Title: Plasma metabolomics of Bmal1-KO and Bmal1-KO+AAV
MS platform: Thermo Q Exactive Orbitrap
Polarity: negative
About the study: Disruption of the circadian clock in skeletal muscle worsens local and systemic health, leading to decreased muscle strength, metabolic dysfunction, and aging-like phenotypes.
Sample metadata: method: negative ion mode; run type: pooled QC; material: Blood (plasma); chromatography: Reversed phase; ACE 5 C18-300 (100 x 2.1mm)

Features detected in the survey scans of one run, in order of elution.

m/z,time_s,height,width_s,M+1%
239.060,1005,1.1e5,5,-
407.204,1007,4.1e4,8,33
143.035,1007,4.5e4,266,-
135.971,1007,4.9e4,147,-
255.085,1007,3.4e4,28,-
197.043,1008,2.0e4,69,-
806.580,1008,7.0e4,183,-
894.547,1008,1.0e5,25,-
899.581,1008,8.0e4,59,-
213.074,1009,5.0e4,35,-
430.308,1009,1.9e4,7,-
127.076,1009,3.2e4,64,-
155.108,1009,2.5e4,147,-
429.304,1010,5.7e4,8,-
173.082,1011,6.2e4,295,-
127.040,1011,4.0e4,199,-
255.121,1011,2.7e4,50,-
241.069,1011,2.0e4,28,-
169.011,1012,2.1e4,25,-
201.113,1012,3.9e4,33,-
857.677,1012,2.9e4,43,-
215.092,1012,2.0e4,54,-
162.982,1013,5.3e4,58,-
227.054,1013,2.8e4,55,-
316.947,1013,2.4e4,23,-
159.102,1013,1.2e5,189,-
241.106,1013,6.4e4,121,-
118.924,1013,6.4e4,18,-
185.043,1013,5.8e4,36,-
213.113,1013,2.3e4,154,-
145.087,1013,1.7e5,190,9
99.045,1013,2.6e4,189,-
962.536,1013,2.0e4,21,-
898.578,1014,1.6e5,66,-
199.059,1014,5.1e4,48,-
227.090,1014,3.7e4,50,-
155.071,1014,3.5e4,226,-
105.960,1014,1.9e4,33,-
895.551,1014,6.0e4,23,-
250.144,1014,3.5e4,9,-
225.038,1014,2.3e4,35,-
142.996,1014,9.3e4,28,-
872.556,1014,5.2e4,189,-
104.954,1014,3.7e4,27,-
113.061,1014,2.9e4,180,-
778.561,1015,6.4e4,91,-
818.530,1015,2.0e4,10,-
149.994,1015,4.5e4,49,-
168.989,1015,1.8e4,26,-
171.027,1015,8.1e4,78,-
154.996,1015,4.7e4,23,-
129.019,1015,3.8e4,358,-
900.583,1015,2.8e4,41,-
213.038,1015,2.7e4,35,-
825.548,1015,4.4e4,21,-
821.566,1015,2.9e4,26,-
816.525,1015,2.4e4,17,-
100.926,1015,1.9e4,16,-
169.051,1016,2.3e4,30,-
87.008,1017,1.4e5,53,-
820.560,1017,5.0e4,56,-
185.006,1018,6.3e4,69,-
201.149,1018,5.0e4,31,-
113.926,1018,3.0e4,17,-
248.960,1018,9.4e4,31,-
966.566,1018,3.1e4,28,-
134.894,1018,2.9e4,15,-
115.003,1018,2.5e4,59,-
141.055,1018,1.9e4,55,-
171.947,1018,5.3e4,17,-
184.916,1018,2.8e4,14,-
862.548,1018,2.6e4,22,-
201.038,1018,2.3e4,19,-
208.072,1018,2.0e4,22,-
174.002,1018,1.8e4,14,-
101.933,1018,4.1e4,15,-
776.546,1018,2.7e4,9,-
411.322,1019,4.5e4,106,-
539.128,1019,2.0e4,9,-
182.988,1019,1.9e4,21,-
853.578,1019,1.3e5,24,-
211.022,1019,3.7e4,41,-
118.927,1019,3.6e4,12,-
142.929,1020,2.8e4,19,-
888.553,1020,2.1e4,20,-
920.564,1020,2.1e4,9,48
173.926,1020,1.3e5,23,-
99.925,1020,1.2e5,20,-
766.537,1020,6.2e4,5,50
145.923,1020,5.8e4,17,-
129.936,1020,5.7e4,21,-
861.547,1020,5.1e4,44,-
722.512,1020,4.3e4,6,-
199.022,1020,3.0e4,36,-
125.097,1020,3.0e4,141,-
822.563,1020,2.1e4,38,-
398.233,1020,9.7e4,1,30
774.543,1020,5.5e4,7,52
538.127,1020,4.3e4,17,-
763.510,1020,2.4e4,2,-
873.560,1020,2.0e4,90,-
114.934,1020,1.3e5,17,-
159.066,1020,1.0e5,221,-
118.041,1021,1.5e5,1,-
171.934,1021,1.4e5,1,-
95.025,1021,1.2e5,1,-
125.035,1021,1.2e5,1,-
157.050,1021,1.1e5,15,-
133.052,1021,1.1e5,1,-
82.029,1021,1.1e5,2,-
150.067,1021,9.9e4,2,-
123.056,1021,9.8e4,26,-
90.933,1021,9.3e4,1,-
111.020,1021,9.0e4,2,-
145.931,1021,8.8e4,1,-
175.062,1021,8.5e4,1,-
149.047,1021,8.4e4,1,-
97.040,1021,8.0e4,1,-
113.035,1021,7.4e4,1,-
189.931,1021,7.1e4,5,-
82.040,1021,7.1e4,1,-
98.024,1021,6.5e4,1,-
96.009,1021,5.5e4,2,-
85.004,1021,5.4e4,3,-
137.035,1021,5.4e4,1,-
150.031,1021,4.8e4,2,-
119.035,1021,4.6e4,15,-
152.046,1021,4.6e4,1,-
127.051,1021,4.4e4,1,-
189.078,1021,3.9e4,1,-
173.046,1021,3.7e4,1,-
135.031,1021,3.6e4,1,-
126.031,1021,3.5e4,1,-
160.052,1021,3.4e4,2,-
104.928,1021,3.3e4,2,-
160.062,1021,2.9e4,6,-
187.061,1021,2.7e4,28,-
114.020,1021,2.5e4,41,-
183.066,1021,2.2e4,24,-
127.015,1021,2.0e4,6,-
72.992,1021,1.8e4,3,-
103.017,1021,1.3e5,1,6
124.015,1021,1.2e5,1,-
141.021,1021,1.1e5,1,-
100.999,1021,9.5e4,1,-
132.020,1021,9.3e4,1,7
121.999,1021,9.2e4,2,-
107.012,1021,8.8e4,1,-
123.020,1021,8.7e4,3,-
97.004,1021,8.6e4,2,-
119.025,1021,7.6e4,1,-
133.015,1021,6.6e4,1,-
131.012,1021,6.4e4,1,-
94.004,1021,6.4e4,2,-
144.020,1021,6.0e4,1,-
114.010,1021,5.9e4,1,-
128.013,1021,5.7e4,1,-
79.017,1021,5.7e4,2,-
121.004,1021,5.6e4,1,-
159.031,1021,5.1e4,2,-
133.999,1021,4.9e4,1,-
130.028,1021,4.8e4,1,-
141.924,1021,4.4e4,13,-
125.929,1021,4.4e4,2,-
145.015,1021,4.2e4,1,-
82.017,1021,4.1e4,2,-
107.996,1021,3.7e4,1,-
142.016,1021,3.5e4,1,-
144.044,1021,3.4e4,2,-
155.036,1021,3.4e4,1,-
119.049,1021,3.4e4,1,-
104.012,1021,3.2e4,1,-
129.033,1021,2.9e4,1,-
127.932,1021,2.9e4,1,-
102.009,1021,2.9e4,1,-
128.025,1021,2.8e4,1,-
121.015,1021,2.6e4,1,-
133.028,1021,2.4e4,1,-
135.020,1021,2.4e4,2,-
140.025,1021,2.3e4,1,-
125.937,1021,2.3e4,1,-
105.033,1021,2.1e4,1,-
157.015,1021,2.0e4,1,-
156.031,1021,2.0e4,1,-
79.030,1022,2.9e4,2,-
101.983,1022,2.5e4,5,-
88.003,1023,2.1e4,7,-
93.034,1024,2.4e4,1,-
94.980,1024,2.5e4,3,-
74.024,1025,2.2e4,7,-
78.022,1026,2.1e4,7,-
93.034,1027,8.0e4,3,-
98.000,1030,2.1e4,5,-
73.029,1032,3.0e4,8,-
73.029,1033,3.1e4,3,-
94.980,1033,4.6e4,9,-
94.980,1034,4.0e4,3,-
98.001,1037,3.1e4,7,-
94.980,1037,4.0e4,1,-
91.003,1040,6.0e4,1,-
94.980,1040,4.4e4,4,-
73.029,1040,3.7e4,5,-
98.001,1042,3.5e4,11,-
91.003,1044,4.9e4,3,-
94.980,1044,4.6e4,4,-
73.029,1045,4.1e4,6,-
91.003,1047,4.5e4,3,-
87.045,1050,7.5e4,25,-
